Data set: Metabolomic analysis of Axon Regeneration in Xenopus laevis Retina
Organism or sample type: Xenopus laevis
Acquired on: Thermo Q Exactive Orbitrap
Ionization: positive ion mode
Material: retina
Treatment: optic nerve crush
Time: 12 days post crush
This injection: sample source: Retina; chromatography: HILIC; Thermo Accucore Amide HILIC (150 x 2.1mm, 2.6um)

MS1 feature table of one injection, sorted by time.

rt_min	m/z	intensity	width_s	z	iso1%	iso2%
2.63	322.1348	2.5e5	5	-	-	-
2.63	557.1782	2.5e5	13	-	-	-
2.63	368.3517	2.5e5	4	-	-	-
2.63	233.0782	2.4e5	6	-	-	-
2.63	641.3650	2.4e5	9	-	-	-
2.63	302.2839	2.4e5	4	-	-	-
2.63	153.1385	2.4e5	4	-	-	-
2.63	155.1541	2.4e5	6	-	-	-
2.63	434.2661	2.4e5	6	-	-	-
2.63	497.2351	2.3e5	4	-	-	-
2.63	291.2158	2.3e5	5	-	-	-
2.63	581.3654	2.3e5	4	-	-	-
2.63	301.0747	2.3e5	6	-	-	-
2.63	217.0774	2.3e5	6	-	-	-
2.63	393.2852	2.2e5	7	-	-	-
2.63	146.9801	2.1e5	4	-	-	-
2.63	342.1012	2.1e5	5	-	-	-
2.63	228.2320	2.1e5	5	-	-	-
2.63	537.3390	2.1e5	4	-	-	-
2.63	511.0847	2.0e5	4	-	-	-
2.63	254.2838	2.0e5	12	-	-	-
2.63	742.4487	2.0e5	15	-	-	-
2.63	121.9745	2.0e5	6	-	-	-
2.63	594.2968	2.0e5	7	-	-	-
2.63	129.1387	2.0e5	4	-	-	-
2.63	126.1107	2.0e5	4	-	-	-
2.63	752.5144	1.9e5	7	-	-	-
2.63	190.1072	1.9e5	4	-	-	-
2.63	139.0501	1.9e5	4	-	-	-
2.63	481.2610	1.9e5	12	-	-	-
2.63	332.3171	1.9e5	7	-	-	-
2.63	167.0925	1.9e5	13	-	-	-
2.63	173.0783	1.9e5	6	-	-	-
2.63	179.0636	1.8e5	4	-	-	-
2.63	449.2864	1.8e5	13	-	-	-
2.63	173.1071	1.7e5	13	-	-	-
2.63	295.0877	1.7e5	13	-	-	-
2.63	186.1851	1.7e5	6	-	-	-
2.63	174.1851	1.6e5	6	-	-	-
2.63	786.4752	1.6e5	4	-	-	-
